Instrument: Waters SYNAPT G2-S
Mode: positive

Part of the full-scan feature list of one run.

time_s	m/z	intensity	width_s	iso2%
13	172.9979	3.0e2	19	-
13	299.9129	2.5e2	13	-
17	246.8636	4.0e2	19	-
17	143.9737	2.3e2	21	-
17	192.9298	2.2e2	13	-
17	318.0521	2.2e2	19	-
19	291.8602	6.1e2	15	-
19	201.9695	5.0e2	11	-
19	169.9950	2.5e2	19	-
19	238.8969	2.4e2	15	-
21	194.9525	2.5e2	17	-
21	335.8590	2.4e2	15	-
23	158.0407	6.5e2	21	-
23	234.9446	3.3e2	13	-
23	195.9594	2.9e2	11	-
23	201.9223	2.4e2	17	-
26	413.2601	4.3e2	15	-
26	265.8986	4.2e2	19	-
26	150.9746	2.0e2	19	-
28	391.2824	4.0e2	23	-
28	327.8522	2.7e2	11	-
28	172.9546	2.7e2	11	-
30	119.0895	5.3e2	56	-
30	207.9458	4.1e2	17	-
30	382.8357	3.0e2	11	-
32	313.8483	5.2e2	10	-
32	267.9003	5.0e2	13	-
34	108.9585	2.7e3	8	-
34	117.9594	2.5e3	8	-
34	154.9901	2.4e3	8	-
34	260.8868	2.3e3	10	-
34	256.8905	1.8e3	6	-
34	149.9844	1.8e3	8	-
34	235.8698	1.8e3	6	-
34	408.7861	1.4e3	6	-
34	247.9431	1.3e3	8	-
34	182.9849	1.3e3	10	-
34	224.9264	1.3e3	6	-
34	278.8968	1.2e3	6	-
34	135.9700	1.2e3	10	-
34	253.8793	1.2e3	8	-
34	193.9295	1.1e3	10	-
34	172.8612	1.1e3	6	-
34	197.8909	9.5e2	6	-
34	70.9415	9.3e2	6	-
34	208.8829	8.1e2	8	-
34	148.9615	7.7e2	12	-
34	130.9783	6.4e2	12	-
34	161.9703	5.8e2	8	-
34	336.8623	5.7e2	12	-
34	295.8379	5.5e2	10	-
34	243.8839	5.4e2	15	-
34	237.8684	5.4e2	8	-
34	118.0354	5.1e2	8	-
36	105.9630	2.5e3	6	-
36	132.9570	2.0e3	11	-
36	257.1462	1.1e3	25	-
38	164.1282	1.7e3	13	-
38	413.2663	1.4e3	11	-
38	448.2255	1.3e3	11	-
38	132.1016	9.1e2	17	-
40	238.1215	2.4e3	9	-
40	264.1069	2.3e3	9	-
40	284.1333	2.1e3	9	-
40	406.2141	2.1e3	9	-
40	121.9663	2.1e3	9	-
40	340.1766	2.1e3	9	-
40	545.2843	2.0e3	9	-
40	366.1390	2.0e3	9	-
40	433.2036	1.9e3	13	-
40	229.1402	1.9e3	15	-
40	404.2006	1.8e3	17	-
40	360.1742	1.8e3	17	-
40	384.2032	1.8e3	9	-
40	382.1869	1.7e3	9	-
40	479.2442	1.6e3	9	-
40	367.0686	1.5e3	9	-
40	346.2525	1.5e3	9	-
40	426.2129	1.3e3	15	-
40	214.2526	1.2e3	9	-
40	296.1514	1.2e3	17	-
40	501.2564	1.2e3	9	-
40	123.9649	1.0e3	15	-
43	188.0700	2.7e3	7	-
43	120.0806	2.4e3	9	-
43	360.1263	2.2e3	9	-
43	433.1105	2.0e3	9	-
43	184.0728	2.0e3	11	-
43	172.9765	1.9e3	11	-
43	103.9555	1.6e3	11	-
43	241.2029	1.4e3	7	-
43	182.1898	1.4e3	15	-
43	304.2845	1.3e3	9	-
43	589.3391	1.3e3	11	-
43	227.0866	1.3e3	9	-
43	275.9918	1.2e3	9	-
43	169.9895	1.2e3	19	-
43	158.0959	1.2e3	19	-
43	242.1015	1.1e3	11	-
43	245.0771	1.1e3	17	-
43	142.9650	1.0e3	19	-
43	239.0888	9.8e2	15	-
43	182.0799	8.2e2	9	-
43	379.1922	7.1e2	13	-
43	267.1203	7.1e2	15	-
45	134.0392	9.1e2	14	-
45	173.0970	5.0e2	15	-
47	332.0966	1.8e3	6	-
47	231.0831	1.3e3	10	-
47	159.0128	1.1e3	12	-
47	298.8503	8.1e2	8	-
47	147.9449	7.7e2	10	-
47	144.9974	7.4e2	16	-
47	92.9005	6.4e2	12	-
47	199.1798	5.8e2	30	-
47	219.9463	5.6e2	10	-
47	153.9367	5.6e2	14	-
47	190.9660	5.3e2	12	-
47	166.8986	5.1e2	10	-
47	130.9333	4.8e2	14	-
47	176.9524	4.0e2	14	-
49	591.3577	2.7e3	8	-
49	587.3259	2.4e3	11	-
49	318.1647	2.2e3	8	-
49	371.2256	2.2e3	8	-
49	394.2116	2.1e3	8	-
49	275.1090	1.8e3	13	-
49	327.2006	1.8e3	10	-
49	338.1610	1.8e3	17	-
49	631.3521	1.7e3	17	-
49	635.3811	1.5e3	10	-
49	545.3153	1.4e3	13	-
49	366.0845	1.3e3	10	-
49	410.0720	1.2e3	8	-
49	283.1735	1.2e3	10	-
49	201.0724	1.1e3	8	-
49	129.9344	9.4e2	12	-
49	215.0892	9.3e2	10	-
49	389.1774	9.3e2	13	-
49	279.0396	9.0e2	10	-
49	303.1407	8.6e2	10	-
49	283.8243	7.0e2	10	-
49	211.0939	6.0e2	10	-
49	139.9239	3.2e2	12	-
51	362.1902	2.5e3	8	-
51	340.1773	2.3e3	6	-
51	90.9034	2.2e3	14	-
51	333.1511	1.8e3	6	-
51	167.9507	1.4e3	12	-
51	523.3026	1.1e3	8	-
51	319.1375	1.0e3	15	-
51	245.1356	9.5e2	8	-
51	219.0551	9.4e2	23	-
51	179.0638	8.6e2	21	-
51	304.7984	8.4e2	8	-
51	223.0941	8.3e2	10	-
51	213.1097	7.9e2	14	-
51	189.9610	6.2e2	6	-
51	144.9657	4.9e2	23	-
51	112.9696	4.2e2	14	-
51	170.9613	4.0e2	10	-
51	241.1049	3.1e2	10	-
53	171.0986	1.1e3	10	-
53	312.8297	1.1e3	14	-
53	314.8237	7.9e2	8	-
53	296.8580	7.6e2	10	-
53	168.0129	7.5e2	10	-
53	248.8568	5.9e2	21	-
53	147.9629	4.8e2	23	-
53	284.8317	4.7e2	8	-
53	148.9324	4.5e2	19	-
53	141.0026	4.1e2	10	-
53	249.8628	2.7e2	17	-
55	293.8543	1.6e3	15	-
55	130.9811	9.5e2	19	-
55	253.8361	8.5e2	17	-
55	295.8515	7.6e2	19	-
55	153.9975	7.5e2	14	-
55	70.9579	7.4e2	21	-
55	106.9790	6.6e2	30	-
55	271.8458	5.3e2	17	-
55	289.9030	4.9e2	8	-
55	183.9125	4.8e2	15	-
55	55.9345	4.1e2	17	-
55	171.9771	4.0e2	21	-
55	243.8838	3.8e2	8	-
55	142.9868	2.7e2	8	-
57	242.8867	7.9e2	13	-
57	277.8598	7.1e2	27	-
57	348.8877	4.4e2	32	-
57	129.9954	4.0e2	15	-
57	183.0944	3.1e2	17	-
59	192.9476	6.3e2	17	-
59	303.8830	6.0e2	21	-
59	126.9709	5.5e2	43	-
59	182.9851	5.3e2	40	-
59	125.0028	5.0e2	38	-
59	237.9357	4.1e2	21	-
59	120.9651	3.8e2	13	-
59	132.0025	2.9e2	19	-
